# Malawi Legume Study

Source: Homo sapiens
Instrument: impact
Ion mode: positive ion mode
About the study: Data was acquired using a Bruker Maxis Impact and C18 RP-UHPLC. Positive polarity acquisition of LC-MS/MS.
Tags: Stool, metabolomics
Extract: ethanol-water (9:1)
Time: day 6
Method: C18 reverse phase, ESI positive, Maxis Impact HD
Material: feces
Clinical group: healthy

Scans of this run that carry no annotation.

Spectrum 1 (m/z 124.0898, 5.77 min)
│ M/Z │ Int. │
│ 124.087 │ 100 │
│ 97.076 │ 6 │
│ 84.046 │ 3 │
│ 84.961 │ 3 │

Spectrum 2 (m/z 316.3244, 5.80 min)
│ M/Z │ Int. │
│ 298.316 │ 100 │
│ 316.328 │ 93 │
│ 149.062 │ 71 │
│ 268.305 │ 21 │
│ 150.063 │ 21 │
│ 299.317 │ 19 │
│ 280.298 │ 17 │
│ 296.306 │ 11 │
│ 183.007 │ 9 │
│ 256.239 │ 9 │

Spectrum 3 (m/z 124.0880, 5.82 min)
│ M/Z │ Int. │
│ 124.088 │ 100 │
│ 83.064 │ 3 │

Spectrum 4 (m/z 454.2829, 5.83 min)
│ M/Z │ Int. │
│ 313.279 │ 100 │
│ 452.310 │ 27 │
│ 140.069 │ 11 │
│ 222.089 │ 11 │
│ 176.101 │ 11 │
│ 411.861 │ 11 │
│ 101.063 │ 11 │
│ 439.390 │ 10 │
│ 359.020 │ 10 │
│ 142.959 │ 10 │

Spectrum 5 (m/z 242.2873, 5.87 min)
│ M/Z │ Int. │
│ 242.287 │ 100 │
│ 177.026 │ 11 │
│ 79.055 │ 10 │
│ 213.965 │ 9 │
│ 85.025 │ 8 │
│ 99.116 │ 7 │
│ 191.105 │ 7 │
│ 232.012 │ 7 │
│ 215.026 │ 6 │

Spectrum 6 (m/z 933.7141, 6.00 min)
│ M/Z │ Int. │
│ 635.462 │ 100 │
│ 355.219 │ 97 │
│ 337.209 │ 42 │
│ 636.464 │ 39 │
│ 343.227 │ 25 │
│ 356.223 │ 17 │
│ 373.230 │ 11 │
│ 637.468 │ 9 │
│ 338.212 │ 9 │
│ 319.198 │ 8 │

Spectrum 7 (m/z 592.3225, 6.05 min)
│ M/Z │ Int. │
│ 301.155 │ 100 │
│ 303.176 │ 61 │
│ 180.105 │ 51 │
│ 299.141 │ 38 │
│ 343.170 │ 34 │
│ 302.163 │ 25 │
│ 592.319 │ 20 │
│ 466.229 │ 18 │
│ 467.223 │ 15 │
│ 300.142 │ 12 │

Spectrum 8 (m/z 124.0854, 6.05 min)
│ M/Z │ Int. │
│ 124.088 │ 100 │
│ 81.070 │ 4 │
│ 84.043 │ 2 │

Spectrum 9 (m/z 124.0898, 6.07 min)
│ M/Z │ Int. │
│ 124.089 │ 100 │
│ 107.063 │ 6 │
│ 83.061 │ 2 │

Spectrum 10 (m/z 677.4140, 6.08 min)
│ M/Z │ Int. │
│ 677.412 │ 100 │
│ 631.409 │ 13 │
│ 291.173 │ 13 │
│ 406.693 │ 11 │
│ 464.288 │ 11 │
│ 629.314 │ 11 │
│ 536.551 │ 10 │
│ 632.404 │ 10 │
│ 557.705 │ 10 │
│ 89.059 │ 9 │

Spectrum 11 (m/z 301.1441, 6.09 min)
│ M/Z │ Int. │
│ 301.142 │ 100 │
│ 281.256 │ 14 │
│ 299.316 │ 13 │
│ 270.142 │ 13 │
│ 284.185 │ 12 │
│ 83.084 │ 9 │
│ 255.200 │ 9 │
│ 168.060 │ 9 │
│ 82.066 │ 8 │
│ 96.087 │ 8 │

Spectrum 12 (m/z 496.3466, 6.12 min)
│ M/Z │ Int. │
│ 496.345 │ 100 │
│ 184.076 │ 98 │
│ 104.108 │ 34 │
│ 125.001 │ 12 │
│ 184.045 │ 6 │
│ 86.097 │ 5 │
│ 313.276 │ 5 │
│ 185.079 │ 4 │
│ 478.340 │ 4 │
│ 275.155 │ 3 │

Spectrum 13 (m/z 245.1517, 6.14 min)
│ M/Z │ Int. │
│ 245.151 │ 100 │
│ 243.289 │ 18 │
│ 220.215 │ 15 │
│ 123.106 │ 10 │
│ 220.023 │ 10 │
│ 202.134 │ 9 │
│ 86.107 │ 9 │
│ 176.036 │ 9 │
│ 205.018 │ 7 │
│ 107.050 │ 7 │

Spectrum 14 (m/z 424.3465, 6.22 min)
│ M/Z │ Int. │
│ 424.346 │ 100 │
│ 85.031 │ 19 │
│ 252.277 │ 9 │
│ 159.083 │ 6 │
│ 163.153 │ 6 │
│ 370.230 │ 5 │
│ 165.099 │ 4 │
│ 422.325 │ 4 │
│ 402.976 │ 4 │
│ 408.288 │ 4 │

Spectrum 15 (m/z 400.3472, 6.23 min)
│ M/Z │ Int. │
│ 400.346 │ 100 │
│ 398.327 │ 54 │
│ 85.027 │ 44 │
│ 339.269 │ 19 │
│ 341.286 │ 18 │
│ 283.277 │ 17 │
│ 118.086 │ 12 │
│ 383.334 │ 10 │
│ 115.959 │ 10 │
│ 215.185 │ 9 │

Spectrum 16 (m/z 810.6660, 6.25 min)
│ M/Z │ Int. │
│ 264.271 │ 100 │
│ 792.682 │ 26 │
│ 252.273 │ 23 │
│ 265.272 │ 20 │
│ 282.282 │ 20 │
│ 793.684 │ 19 │
│ 630.626 │ 17 │
│ 631.624 │ 16 │
│ 794.690 │ 9 │
│ 518.337 │ 8 │

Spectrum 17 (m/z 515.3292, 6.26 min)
│ M/Z │ Int. │
│ 515.326 │ 100 │
│ 459.251 │ 57 │
│ 104.109 │ 30 │
│ 146.985 │ 12 │
│ 86.096 │ 10 │
│ 415.226 │ 9 │
│ 165.006 │ 8 │
│ 313.251 │ 8 │
│ 460.259 │ 7 │
│ 124.993 │ 7 │

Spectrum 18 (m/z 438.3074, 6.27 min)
│ M/Z │ Int. │
│ 438.301 │ 100 │
│ 266.284 │ 41 │
│ 413.382 │ 15 │
│ 436.293 │ 15 │
│ 284.300 │ 14 │
│ 436.325 │ 14 │
│ 135.123 │ 13 │
│ 365.271 │ 13 │
│ 174.976 │ 11 │
│ 235.133 │ 11 │

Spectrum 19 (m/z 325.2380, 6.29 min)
│ M/Z │ Int. │
│ 325.239 │ 100 │
│ 323.261 │ 10 │
│ 217.153 │ 7 │
│ 121.110 │ 7 │
│ 310.319 │ 7 │
│ 77.010 │ 6 │
│ 95.013 │ 6 │
│ 98.984 │ 5 │
│ 79.052 │ 5 │
│ 247.241 │ 5 │

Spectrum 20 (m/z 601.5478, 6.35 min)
│ M/Z │ Int. │
│ 283.268 │ 100 │
│ 265.257 │ 30 │
│ 284.271 │ 27 │
│ 247.246 │ 14 │
│ 266.260 │ 7 │
│ 135.119 │ 5 │
│ 149.135 │ 4 │
│ 139.114 │ 4 │
│ 153.130 │ 4 │
│ 167.146 │ 4 │

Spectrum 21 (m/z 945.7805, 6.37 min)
│ M/Z │ Int. │
│ 345.242 │ 100 │
│ 645.511 │ 30 │
│ 346.246 │ 17 │
│ 646.515 │ 11 │
│ 640.499 │ 9 │
│ 639.492 │ 8 │
│ 641.495 │ 6 │
│ 339.225 │ 6 │
│ 357.236 │ 6 │
│ 375.246 │ 3 │

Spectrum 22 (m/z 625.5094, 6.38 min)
│ M/Z │ Int. │
│ 323.260 │ 100 │
│ 325.239 │ 21 │
│ 324.263 │ 20 │
│ 622.034 │ 6 │
│ 326.242 │ 3 │

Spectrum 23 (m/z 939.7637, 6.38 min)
│ M/Z │ Int. │
│ 639.494 │ 100 │
│ 357.237 │ 48 │
│ 339.225 │ 42 │
│ 640.498 │ 38 │
│ 345.243 │ 31 │
│ 375.246 │ 24 │
│ 321.215 │ 9 │
│ 358.239 │ 8 │
│ 641.495 │ 8 │
│ 340.228 │ 8 │

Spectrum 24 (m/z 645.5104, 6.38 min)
│ M/Z │ Int. │
│ 345.242 │ 100 │
│ 346.274 │ 26 │
│ 346.247 │ 24 │
│ 347.278 │ 9 │
│ 347.247 │ 5 │
│ 343.215 │ 2 │
│ 339.222 │ 2 │

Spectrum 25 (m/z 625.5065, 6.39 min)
│ M/Z │ Int. │
│ 323.260 │ 100 │
│ 325.240 │ 84 │
│ 622.036 │ 34 │
│ 324.263 │ 20 │
│ 326.241 │ 12 │
│ 322.232 │ 10 │
│ 623.040 │ 8 │
│ 303.188 │ 3 │
│ 540.010 │ 3 │
│ 472.367 │ 3 │

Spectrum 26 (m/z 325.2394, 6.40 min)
│ M/Z │ Int. │
│ 323.260 │ 100 │
│ 325.239 │ 91 │
│ 265.255 │ 32 │
│ 283.267 │ 26 │
│ 247.250 │ 11 │
│ 83.087 │ 9 │
│ 284.272 │ 6 │
│ 163.152 │ 6 │
│ 149.133 │ 5 │
│ 185.156 │ 4 │

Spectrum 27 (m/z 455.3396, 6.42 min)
│ M/Z │ Int. │
│ 455.340 │ 100 │
│ 313.280 │ 21 │
│ 357.232 │ 7 │
│ 453.258 │ 6 │
│ 140.074 │ 5 │
│ 453.313 │ 5 │
│ 436.286 │ 4 │
│ 135.089 │ 4 │
│ 293.138 │ 4 │
│ 377.304 │ 4 │

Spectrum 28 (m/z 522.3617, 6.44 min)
│ M/Z │ Int. │
│ 522.359 │ 100 │
│ 184.076 │ 77 │
│ 104.107 │ 24 │
│ 125.001 │ 16 │
│ 504.350 │ 7 │
│ 339.297 │ 4 │
│ 341.306 │ 3 │
│ 86.100 │ 3 │
│ 185.079 │ 3 │
│ 253.270 │ 3 │

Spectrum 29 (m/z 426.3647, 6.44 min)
│ M/Z │ Int. │
│ 426.362 │ 100 │
│ 85.028 │ 42 │
│ 424.345 │ 42 │
│ 424.272 │ 10 │
│ 375.242 │ 9 │
│ 424.814 │ 8 │
│ 339.229 │ 8 │
│ 109.103 │ 7 │
│ 367.283 │ 6 │
│ 90.979 │ 5 │

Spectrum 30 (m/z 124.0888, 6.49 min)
│ M/Z │ Int. │
│ 124.088 │ 100 │
│ 106.038 │ 2 │
│ 84.039 │ 2 │
│ 107.053 │ 2 │
│ 81.046 │ 2 │

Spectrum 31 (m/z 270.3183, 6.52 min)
│ M/Z │ Int. │
│ 270.318 │ 100 │
│ 210.090 │ 9 │
│ 213.113 │ 6 │
│ 233.233 │ 6 │
│ 99.120 │ 4 │
│ 134.966 │ 4 │
│ 85.026 │ 4 │

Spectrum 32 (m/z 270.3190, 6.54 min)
│ M/Z │ Int. │
│ 270.319 │ 100 │
│ 88.041 │ 6 │
│ 162.115 │ 5 │
│ 225.235 │ 4 │
│ 223.094 │ 4 │
│ 85.026 │ 4 │
│ 142.944 │ 4 │
│ 231.120 │ 3 │
│ 231.254 │ 3 │
│ 208.217 │ 3 │

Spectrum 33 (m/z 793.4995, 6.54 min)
│ M/Z │ Int. │
│ 793.503 │ 100 │
│ 748.489 │ 12 │
│ 747.402 │ 11 │
│ 184.076 │ 10 │
│ 355.274 │ 9 │
│ 302.899 │ 8 │
│ 789.491 │ 8 │
│ 241.252 │ 8 │
│ 418.250 │ 8 │
│ 536.554 │ 8 │

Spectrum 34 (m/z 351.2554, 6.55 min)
│ M/Z │ Int. │
│ 351.256 │ 100 │
│ 333.303 │ 7 │
│ 161.081 │ 4 │
│ 151.101 │ 4 │
│ 307.996 │ 4 │
│ 313.307 │ 4 │
│ 289.198 │ 4 │
│ 287.226 │ 3 │
│ 233.076 │ 3 │
│ 313.252 │ 3 │

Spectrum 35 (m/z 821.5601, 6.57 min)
│ M/Z │ Int. │
│ 821.565 │ 100 │
│ 431.284 │ 23 │
│ 356.273 │ 13 │
│ 355.265 │ 12 │
│ 728.535 │ 6 │
│ 413.269 │ 6 │
│ 374.285 │ 5 │
│ 432.288 │ 4 │
│ 199.146 │ 4 │
│ 414.277 │ 4 │

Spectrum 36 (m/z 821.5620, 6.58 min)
│ M/Z │ Int. │
│ 821.562 │ 100 │
│ 413.274 │ 16 │
│ 431.281 │ 15 │
│ 184.076 │ 8 │
│ 355.266 │ 7 │
│ 566.557 │ 6 │
│ 264.270 │ 5 │
│ 411.383 │ 5 │
│ 611.819 │ 5 │
│ 570.287 │ 4 │

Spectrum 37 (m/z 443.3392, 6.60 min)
│ M/Z │ Int. │
│ 443.339 │ 100 │
│ 441.382 │ 9 │
│ 424.812 │ 8 │
│ 299.789 │ 7 │
│ 389.836 │ 6 │
│ 441.245 │ 5 │
│ 111.104 │ 5 │
│ 339.263 │ 5 │
│ 357.199 │ 5 │
│ 155.014 │ 5 │

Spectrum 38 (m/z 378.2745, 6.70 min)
│ M/Z │ Int. │
│ 378.271 │ 100 │
│ 287.243 │ 41 │
│ 195.131 │ 38 │
│ 157.105 │ 32 │
│ 133.085 │ 31 │
│ 217.209 │ 27 │
│ 112.086 │ 27 │
│ 105.070 │ 26 │
│ 163.111 │ 26 │
│ 321.337 │ 23 │

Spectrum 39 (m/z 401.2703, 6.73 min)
│ M/Z │ Int. │
│ 401.271 │ 100 │
│ 399.313 │ 29 │
│ 85.031 │ 4 │
│ 399.272 │ 4 │
│ 399.197 │ 2 │
│ 398.761 │ 2 │
│ 340.259 │ 1 │
│ 339.250 │ 1 │
│ 382.410 │ 1 │
│ 399.144 │ 1 │

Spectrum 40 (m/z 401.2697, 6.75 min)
│ M/Z │ Int. │
│ 401.273 │ 100 │
│ 399.315 │ 81 │
│ 399.249 │ 6 │
│ 85.027 │ 5 │
│ 86.034 │ 4 │
│ 195.100 │ 4 │
│ 107.967 │ 4 │
│ 109.078 │ 3 │
│ 399.199 │ 3 │
│ 160.093 │ 3 │

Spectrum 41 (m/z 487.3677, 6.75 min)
│ M/Z │ Int. │
│ 487.366 │ 100 │
│ 314.284 │ 3 │
│ 485.252 │ 3 │
│ 484.324 │ 3 │
│ 401.241 │ 3 │
│ 313.280 │ 2 │
│ 467.265 │ 2 │
│ 126.020 │ 2 │
│ 284.187 │ 2 │
│ 95.089 │ 2 │

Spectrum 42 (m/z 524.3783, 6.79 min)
│ M/Z │ Int. │
│ 184.076 │ 100 │
│ 524.378 │ 35 │
│ 341.314 │ 22 │
│ 125.003 │ 12 │
│ 185.076 │ 11 │
│ 377.273 │ 11 │
│ 104.108 │ 9 │
│ 522.358 │ 8 │
│ 184.044 │ 7 │
│ 353.316 │ 6 │

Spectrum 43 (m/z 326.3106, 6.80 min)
│ M/Z │ Int. │
│ 326.315 │ 100 │
│ 309.283 │ 18 │
│ 308.302 │ 15 │
│ 236.162 │ 14 │
│ 97.102 │ 12 │
│ 121.102 │ 10 │
│ 79.056 │ 9 │
│ 109.101 │ 9 │
│ 310.313 │ 9 │
│ 303.186 │ 9 │

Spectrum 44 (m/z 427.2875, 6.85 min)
│ M/Z │ Int. │
│ 427.287 │ 100 │
│ 85.028 │ 6 │
│ 425.348 │ 1 │
│ 144.105 │ 1 │
│ 367.289 │ 1 │
│ 309.243 │ 1 │
│ 425.220 │ 1 │
│ 425.270 │ 1 │
│ 121.103 │ 1 │
│ 424.814 │ 1 │

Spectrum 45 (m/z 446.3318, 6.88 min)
│ M/Z │ Int. │
│ 182.084 │ 100 │
│ 136.076 │ 43 │
│ 165.056 │ 38 │
│ 444.349 │ 26 │
│ 123.044 │ 22 │
│ 166.061 │ 19 │
│ 446.333 │ 18 │
│ 183.091 │ 10 │
│ 260.253 │ 10 │
│ 400.312 │ 10 │

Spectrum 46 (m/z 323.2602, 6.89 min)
│ M/Z │ Int. │
│ 323.262 │ 100 │
│ 207.148 │ 10 │
│ 159.097 │ 9 │
│ 315.753 │ 7 │
│ 285.182 │ 7 │
│ 304.188 │ 7 │
│ 128.932 │ 6 │
│ 95.049 │ 6 │
│ 121.104 │ 6 │
│ 280.186 │ 6 │

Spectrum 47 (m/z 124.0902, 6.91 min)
│ M/Z │ Int. │
│ 124.088 │ 100 │
│ 107.059 │ 3 │
│ 83.060 │ 2 │
│ 82.063 │ 2 │
│ 97.029 │ 1 │

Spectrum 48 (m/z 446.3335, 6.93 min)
│ M/Z │ Int. │
│ 182.084 │ 100 │
│ 136.078 │ 68 │
│ 165.058 │ 56 │
│ 446.334 │ 51 │
│ 183.087 │ 32 │
│ 123.044 │ 19 │
│ 444.367 │ 14 │
│ 166.061 │ 10 │
│ 91.053 │ 8 │
│ 270.335 │ 7 │

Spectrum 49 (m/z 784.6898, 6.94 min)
│ M/Z │ Int. │
│ 264.272 │ 100 │
│ 766.666 │ 28 │
│ 604.612 │ 21 │
│ 265.276 │ 18 │
│ 767.666 │ 15 │
│ 282.283 │ 14 │
│ 236.245 │ 12 │
│ 605.615 │ 11 │
│ 605.548 │ 6 │
│ 252.278 │ 4 │

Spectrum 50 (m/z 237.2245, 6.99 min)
│ M/Z │ Int. │
│ 237.223 │ 100 │
│ 93.072 │ 20 │
│ 219.213 │ 20 │
│ 81.071 │ 17 │
│ 91.053 │ 12 │
│ 121.968 │ 12 │
│ 219.076 │ 12 │
│ 148.010 │ 12 │
│ 176.988 │ 11 │
│ 163.145 │ 11 │

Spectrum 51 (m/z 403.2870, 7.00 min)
│ M/Z │ Int. │
│ 403.290 │ 100 │
│ 401.222 │ 18 │
│ 345.238 │ 14 │
│ 271.239 │ 14 │
│ 285.278 │ 11 │
│ 119.085 │ 11 │
│ 295.255 │ 11 │
│ 81.070 │ 10 │
│ 311.178 │ 10 │
│ 172.129 │ 10 │

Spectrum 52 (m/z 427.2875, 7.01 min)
│ M/Z │ Int. │
│ 427.286 │ 100 │
│ 85.028 │ 43 │
│ 86.032 │ 9 │
│ 425.353 │ 6 │
│ 236.059 │ 5 │
│ 425.316 │ 5 │
│ 109.107 │ 5 │
│ 144.101 │ 5 │
│ 159.105 │ 5 │
│ 200.996 │ 4 │

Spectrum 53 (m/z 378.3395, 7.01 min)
│ M/Z │ Int. │
│ 378.342 │ 100 │
│ 118.087 │ 11 │
│ 287.165 │ 8 │
│ 376.742 │ 7 │
│ 247.127 │ 7 │
│ 84.958 │ 7 │
│ 123.046 │ 7 │
│ 221.168 │ 7 │
│ 81.068 │ 6 │
│ 97.103 │ 6 │

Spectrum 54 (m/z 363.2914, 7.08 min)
│ M/Z │ Int. │
│ 363.294 │ 100 │
│ 231.146 │ 12 │
│ 361.357 │ 11 │
│ 361.151 │ 10 │
│ 236.176 │ 6 │
│ 181.085 │ 6 │
│ 312.716 │ 6 │
│ 151.093 │ 5 │
│ 240.145 │ 5 │
│ 268.302 │ 5 │

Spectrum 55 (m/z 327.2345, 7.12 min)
│ M/Z │ Int. │
│ 327.235 │ 100 │
│ 325.279 │ 11 │
│ 81.067 │ 9 │
│ 245.234 │ 8 │
│ 232.146 │ 8 │
│ 101.043 │ 8 │
│ 95.087 │ 7 │
│ 165.133 │ 7 │
│ 275.245 │ 7 │
│ 239.160 │ 7 │

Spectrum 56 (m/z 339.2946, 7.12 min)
│ M/Z │ Int. │
│ 337.110 │ 100 │
│ 339.293 │ 47 │
│ 337.206 │ 6 │
│ 212.154 │ 6 │
│ 81.070 │ 5 │
│ 337.177 │ 5 │
│ 97.103 │ 4 │
│ 299.684 │ 4 │
│ 105.033 │ 4 │
│ 178.102 │ 4 │

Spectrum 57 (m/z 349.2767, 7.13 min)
│ M/Z │ Int. │
│ 349.277 │ 100 │
│ 313.282 │ 4 │
│ 347.345 │ 3 │
│ 347.183 │ 3 │
│ 117.052 │ 2 │
│ 331.285 │ 2 │
│ 189.187 │ 2 │
│ 213.886 │ 2 │
│ 230.160 │ 1 │
│ 152.096 │ 1 │

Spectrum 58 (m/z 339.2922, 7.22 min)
│ M/Z │ Int. │
│ 337.110 │ 100 │
│ 339.294 │ 73 │
│ 121.105 │ 8 │
│ 81.072 │ 7 │
│ 337.273 │ 6 │
│ 265.264 │ 5 │
│ 151.154 │ 5 │
│ 247.248 │ 5 │
│ 93.068 │ 5 │
│ 190.999 │ 4 │

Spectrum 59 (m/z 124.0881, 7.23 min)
│ M/Z │ Int. │
│ 124.088 │ 100 │
│ 107.063 │ 4 │
│ 83.060 │ 2 │
│ 82.985 │ 2 │
│ 121.104 │ 2 │

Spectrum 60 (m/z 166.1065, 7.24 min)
│ M/Z │ Int. │
│ 124.089 │ 100 │
│ 125.076 │ 10 │
│ 125.089 │ 9 │
│ 150.064 │ 5 │
│ 82.026 │ 4 │
│ 122.075 │ 4 │
│ 148.083 │ 4 │
│ 149.045 │ 4 │
│ 81.044 │ 3 │

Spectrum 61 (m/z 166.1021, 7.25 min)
│ M/Z │ Int. │
│ 166.100 │ 100 │
│ 124.087 │ 88 │
│ 149.072 │ 14 │
│ 125.089 │ 13 │
│ 148.114 │ 8 │
│ 111.055 │ 7 │
│ 83.061 │ 7 │
│ 123.094 │ 6 │
│ 126.094 │ 5 │

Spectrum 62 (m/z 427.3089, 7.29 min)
│ M/Z │ Int. │
│ 427.308 │ 100 │
│ 425.324 │ 21 │
│ 424.820 │ 16 │
│ 311.300 │ 15 │
│ 266.258 │ 13 │
│ 367.273 │ 12 │
│ 85.028 │ 12 │
│ 315.142 │ 11 │
│ 144.104 │ 11 │
│ 148.066 │ 10 │

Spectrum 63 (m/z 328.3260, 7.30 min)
│ M/Z │ Int. │
│ 328.328 │ 100 │
│ 311.302 │ 6 │
│ 97.102 │ 6 │
│ 310.315 │ 5 │
│ 84.090 │ 4 │
│ 251.715 │ 3 │
│ 83.086 │ 3 │
│ 263.234 │ 3 │
│ 179.167 │ 3 │
│ 309.288 │ 3 │

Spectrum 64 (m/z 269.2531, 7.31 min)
│ M/Z │ Int. │
│ 83.087 │ 100 │
│ 251.236 │ 71 │
│ 230.143 │ 68 │
│ 167.149 │ 53 │
│ 149.131 │ 51 │
│ 157.130 │ 49 │
│ 98.105 │ 45 │
│ 109.106 │ 44 │
│ 167.186 │ 43 │
│ 233.206 │ 38 │

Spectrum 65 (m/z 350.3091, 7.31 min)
│ M/Z │ Int. │
│ 350.306 │ 100 │
│ 136.079 │ 7 │
│ 95.062 │ 6 │
│ 157.125 │ 5 │
│ 308.334 │ 5 │
│ 83.106 │ 5 │
│ 193.086 │ 5 │
│ 183.133 │ 4 │
│ 171.045 │ 4 │
│ 139.077 │ 4 │

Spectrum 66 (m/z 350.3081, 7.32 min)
│ M/Z │ Int. │
│ 350.311 │ 100 │
│ 155.114 │ 8 │
│ 117.073 │ 8 │
│ 309.127 │ 7 │
│ 252.117 │ 7 │
│ 266.067 │ 7 │
│ 305.259 │ 7 │
│ 208.129 │ 6 │
│ 139.042 │ 6 │
│ 216.092 │ 6 │

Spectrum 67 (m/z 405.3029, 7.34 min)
│ M/Z │ Int. │
│ 405.302 │ 100 │
│ 149.015 │ 7 │
│ 359.230 │ 6 │
│ 337.215 │ 6 │
│ 113.059 │ 5 │
│ 245.132 │ 5 │
│ 277.142 │ 5 │
│ 184.890 │ 5 │
│ 211.095 │ 5 │
│ 336.146 │ 4 │

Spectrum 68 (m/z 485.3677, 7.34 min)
│ M/Z │ Int. │
│ 485.368 │ 100 │
│ 341.313 │ 23 │
│ 342.312 │ 10 │
│ 213.085 │ 9 │
│ 269.178 │ 9 │
│ 101.062 │ 9 │
│ 147.081 │ 9 │
│ 299.271 │ 9 │
│ 182.096 │ 8 │
│ 265.091 │ 8 │

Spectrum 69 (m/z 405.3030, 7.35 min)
│ M/Z │ Int. │
│ 405.304 │ 100 │
│ 337.210 │ 13 │
│ 360.179 │ 7 │
│ 127.149 │ 6 │
│ 338.216 │ 6 │
│ 403.233 │ 5 │
│ 158.090 │ 5 │
│ 140.048 │ 5 │
│ 273.074 │ 5 │
│ 198.088 │ 5 │

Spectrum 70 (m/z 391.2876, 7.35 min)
│ M/Z │ Int. │
│ 391.289 │ 100 │
│ 303.235 │ 13 │
│ 122.030 │ 6 │
│ 179.977 │ 5 │
│ 135.091 │ 5 │
│ 364.231 │ 5 │
│ 372.216 │ 5 │
│ 389.250 │ 5 │
│ 291.138 │ 5 │
│ 86.048 │ 5 │

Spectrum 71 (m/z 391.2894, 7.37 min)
│ M/Z │ Int. │
│ 391.286 │ 100 │
│ 345.220 │ 15 │
│ 389.263 │ 14 │
│ 220.140 │ 8 │
│ 112.090 │ 7 │
│ 309.075 │ 7 │
│ 193.081 │ 7 │
│ 209.123 │ 7 │
│ 264.284 │ 6 │
│ 155.998 │ 6 │

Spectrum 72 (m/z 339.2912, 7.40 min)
│ M/Z │ Int. │
│ 337.111 │ 100 │
│ 263.243 │ 13 │
│ 337.163 │ 9 │
│ 153.129 │ 8 │
│ 169.049 │ 8 │
│ 337.286 │ 7 │
│ 205.147 │ 6 │
│ 123.119 │ 6 │
│ 209.101 │ 6 │
│ 83.085 │ 6 │

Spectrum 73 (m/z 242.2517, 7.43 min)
│ M/Z │ Int. │
│ 242.250 │ 100 │
│ 112.051 │ 14 │
│ 95.087 │ 9 │
│ 224.238 │ 9 │
│ 83.087 │ 8 │
│ 137.064 │ 8 │
│ 149.010 │ 6 │
│ 188.117 │ 6 │
│ 155.976 │ 5 │

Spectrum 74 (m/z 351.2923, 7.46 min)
│ M/Z │ Int. │
│ 351.292 │ 100 │
│ 349.180 │ 7 │
│ 332.277 │ 4 │
│ 331.311 │ 3 │
│ 97.949 │ 3 │
│ 194.805 │ 3 │
│ 313.211 │ 2 │
│ 349.324 │ 2 │
│ 141.130 │ 2 │
│ 234.190 │ 2 │

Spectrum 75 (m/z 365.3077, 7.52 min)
│ M/Z │ Int. │
│ 365.309 │ 100 │
│ 363.294 │ 14 │
│ 363.187 │ 6 │
│ 113.070 │ 5 │
│ 161.135 │ 5 │
│ 76.042 │ 4 │
│ 221.176 │ 4 │
│ 307.106 │ 4 │
│ 132.995 │ 4 │
│ 124.084 │ 4 │

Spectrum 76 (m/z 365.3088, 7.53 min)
│ M/Z │ Int. │
│ 365.307 │ 100 │
│ 363.298 │ 12 │
│ 169.050 │ 3 │
│ 305.120 │ 3 │
│ 223.034 │ 3 │
│ 122.016 │ 2 │
│ 363.175 │ 2 │
│ 99.049 │ 2 │
│ 261.106 │ 2 │
│ 335.283 │ 2 │

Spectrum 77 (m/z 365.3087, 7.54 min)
│ M/Z │ Int. │
│ 365.309 │ 100 │
│ 363.291 │ 12 │
│ 363.242 │ 1 │
│ 346.281 │ 1 │
│ 333.767 │ 1 │
│ 307.115 │ 1 │
│ 328.936 │ 1 │
│ 316.110 │ 1 │
│ 159.121 │ 1 │
│ 262.190 │ 1 │

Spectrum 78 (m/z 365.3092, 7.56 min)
│ M/Z │ Int. │
│ 365.309 │ 100 │
│ 363.294 │ 13 │
│ 363.340 │ 2 │
│ 167.030 │ 1 │
│ 252.805 │ 1 │
│ 169.039 │ 1 │
│ 311.160 │ 1 │
│ 298.992 │ 1 │
│ 137.134 │ 1 │
│ 178.909 │ 1 │

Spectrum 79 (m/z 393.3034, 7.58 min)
│ M/Z │ Int. │
│ 393.307 │ 100 │
│ 86.097 │ 5 │
│ 220.156 │ 5 │
│ 365.201 │ 4 │
│ 327.235 │ 4 │
│ 375.318 │ 3 │
│ 109.100 │ 3 │
│ 279.159 │ 3 │
│ 391.268 │ 3 │
│ 207.141 │ 3 │

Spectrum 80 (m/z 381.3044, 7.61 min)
│ M/Z │ Int. │
│ 381.303 │ 100 │
│ 357.195 │ 12 │
│ 379.282 │ 6 │
│ 359.183 │ 5 │
│ 379.343 │ 4 │
│ 338.340 │ 4 │
│ 361.320 │ 3 │
│ 379.124 │ 3 │
│ 167.037 │ 3 │
│ 379.229 │ 3 │

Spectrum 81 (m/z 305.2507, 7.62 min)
│ M/Z │ Int. │
│ 305.250 │ 100 │
│ 215.195 │ 7 │
│ 181.117 │ 5 │
│ 180.128 │ 4 │
│ 184.897 │ 4 │
│ 169.046 │ 4 │
│ 245.108 │ 4 │
│ 123.082 │ 3 │
│ 159.121 │ 3 │
│ 205.196 │ 3 │

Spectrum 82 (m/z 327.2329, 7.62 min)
│ M/Z │ Int. │
│ 327.232 │ 100 │
│ 284.306 │ 11 │
│ 163.154 │ 5 │
│ 186.101 │ 5 │
│ 97.101 │ 5 │
│ 265.258 │ 4 │
│ 284.275 │ 4 │
│ 81.071 │ 3 │
│ 169.201 │ 3 │
│ 215.102 │ 3 │

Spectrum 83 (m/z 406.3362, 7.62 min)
│ M/Z │ Int. │
│ 406.337 │ 100 │
│ 360.329 │ 25 │
│ 361.340 │ 5 │
│ 339.232 │ 5 │
│ 221.182 │ 4 │
│ 175.154 │ 4 │
│ 127.079 │ 3 │
│ 265.142 │ 3 │
│ 150.028 │ 3 │
│ 159.085 │ 3 │

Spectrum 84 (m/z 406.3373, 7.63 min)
│ M/Z │ Int. │
│ 406.334 │ 100 │
│ 360.331 │ 22 │
│ 339.229 │ 12 │
│ 373.122 │ 11 │
│ 98.989 │ 10 │
│ 161.022 │ 10 │
│ 395.931 │ 9 │
│ 191.070 │ 8 │
│ 170.015 │ 7 │
│ 398.330 │ 7 │

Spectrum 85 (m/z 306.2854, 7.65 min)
│ M/Z │ Int. │
│ 306.281 │ 100 │
│ 91.037 │ 22 │
│ 183.943 │ 20 │
│ 151.011 │ 16 │
│ 293.183 │ 13 │
│ 220.089 │ 12 │
│ 155.070 │ 12 │
│ 160.078 │ 12 │
│ 197.104 │ 12 │
│ 123.086 │ 11 │

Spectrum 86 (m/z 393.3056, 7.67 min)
│ M/Z │ Int. │
│ 393.304 │ 100 │
│ 391.323 │ 24 │
│ 391.189 │ 2 │
│ 209.086 │ 2 │
│ 144.111 │ 2 │
│ 327.227 │ 1 │
│ 305.254 │ 1 │
│ 336.226 │ 1 │
│ 348.264 │ 1 │
│ 132.103 │ 1 │

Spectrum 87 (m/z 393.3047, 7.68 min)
│ M/Z │ Int. │
│ 393.304 │ 100 │
│ 391.327 │ 17 │
│ 111.041 │ 2 │
│ 305.255 │ 1 │
│ 327.234 │ 1 │
│ 270.084 │ 1 │
│ 391.033 │ 1 │
│ 133.104 │ 1 │
│ 391.217 │ 1 │
│ 158.922 │ 1 │

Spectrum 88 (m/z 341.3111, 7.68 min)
│ M/Z │ Int. │
│ 341.313 │ 100 │
│ 85.102 │ 28 │
│ 163.082 │ 14 │
│ 155.182 │ 8 │
│ 121.103 │ 7 │
│ 89.058 │ 7 │
│ 209.076 │ 7 │
│ 131.074 │ 6 │
│ 285.224 │ 6 │
│ 323.308 │ 6 │

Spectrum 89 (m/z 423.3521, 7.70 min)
│ M/Z │ Int. │
│ 423.355 │ 100 │
│ 85.029 │ 6 │
│ 421.288 │ 6 │
│ 112.125 │ 6 │
│ 421.262 │ 6 │
│ 217.111 │ 5 │
│ 369.231 │ 5 │
│ 119.060 │ 5 │
│ 239.091 │ 4 │
│ 171.202 │ 4 │

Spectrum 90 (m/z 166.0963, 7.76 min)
│ M/Z │ Int. │
│ 166.100 │ 100 │
│ 124.089 │ 73 │
│ 125.090 │ 11 │
│ 107.062 │ 7 │
│ 125.993 │ 6 │
│ 127.054 │ 5 │
│ 146.098 │ 5 │
│ 81.043 │ 5 │
│ 83.063 │ 4 │
│ 147.121 │ 4 │

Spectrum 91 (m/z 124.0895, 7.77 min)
│ M/Z │ Int. │
│ 124.089 │ 100 │
│ 84.057 │ 1 │
│ 83.060 │ 1 │
│ 97.026 │ 1 │
│ 82.067 │ 1 │

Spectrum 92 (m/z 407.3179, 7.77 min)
│ M/Z │ Int. │
│ 264.882 │ 100 │
│ 84.084 │ 90 │
│ 140.069 │ 84 │
│ 180.104 │ 84 │
│ 405.357 │ 77 │
│ 322.260 │ 71 │
│ 323.174 │ 71 │
│ 405.200 │ 71 │
│ 189.003 │ 68 │
│ 319.300 │ 68 │

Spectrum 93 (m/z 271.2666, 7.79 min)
│ M/Z │ Int. │
│ 230.143 │ 100 │
│ 228.252 │ 40 │
│ 135.119 │ 34 │
│ 163.149 │ 29 │
│ 255.160 │ 29 │
│ 251.173 │ 24 │
│ 269.205 │ 24 │
│ 232.109 │ 23 │
│ 154.131 │ 20 │

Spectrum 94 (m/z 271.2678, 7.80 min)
│ M/Z │ Int. │
│ 89.060 │ 100 │
│ 231.123 │ 91 │
│ 232.122 │ 74 │
│ 148.093 │ 52 │
│ 230.147 │ 52 │
│ 207.170 │ 48 │
│ 124.084 │ 46 │
│ 85.104 │ 43 │
│ 135.007 │ 39 │
│ 269.146 │ 39 │

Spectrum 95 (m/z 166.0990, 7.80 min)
│ M/Z │ Int. │
│ 166.100 │ 100 │
│ 124.089 │ 68 │
│ 125.076 │ 14 │
│ 149.083 │ 8 │
│ 82.027 │ 7 │
│ 80.048 │ 5 │
│ 124.112 │ 4 │
│ 107.062 │ 4 │
│ 81.042 │ 3 │

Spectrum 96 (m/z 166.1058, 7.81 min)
│ M/Z │ Int. │
│ 124.088 │ 100 │
│ 125.072 │ 17 │
│ 125.093 │ 15 │
│ 107.063 │ 14 │
│ 123.092 │ 6 │
│ 138.123 │ 6 │
│ 109.001 │ 5 │
│ 84.044 │ 5 │
│ 123.973 │ 4 │
│ 120.085 │ 4 │

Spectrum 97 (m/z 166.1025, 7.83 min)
│ M/Z │ Int. │
│ 124.089 │ 100 │
│ 125.077 │ 14 │
│ 86.047 │ 6 │
│ 107.009 │ 6 │
│ 126.075 │ 6 │
│ 123.093 │ 6 │
│ 111.094 │ 5 │
│ 148.089 │ 5 │
│ 125.110 │ 4 │
│ 149.075 │ 4 │

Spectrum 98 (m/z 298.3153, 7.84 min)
│ M/Z │ Int. │
│ 298.315 │ 100 │
│ 256.268 │ 11 │
│ 215.139 │ 7 │
│ 261.275 │ 6 │
│ 181.079 │ 4 │
│ 121.104 │ 4 │
│ 184.890 │ 4 │
│ 95.087 │ 3 │
│ 176.153 │ 3 │
│ 223.099 │ 3 │

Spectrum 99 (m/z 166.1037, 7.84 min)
│ M/Z │ Int. │
│ 166.102 │ 100 │
│ 124.090 │ 68 │
│ 125.074 │ 11 │
│ 85.042 │ 7 │
│ 123.088 │ 4 │
│ 124.054 │ 3 │
│ 148.061 │ 3 │
│ 150.070 │ 2 │

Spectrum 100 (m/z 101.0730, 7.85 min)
│ M/Z │ Int. │
│ 101.073 │ 100 │
│ 83.086 │ 11 │
│ 89.011 │ 7 │
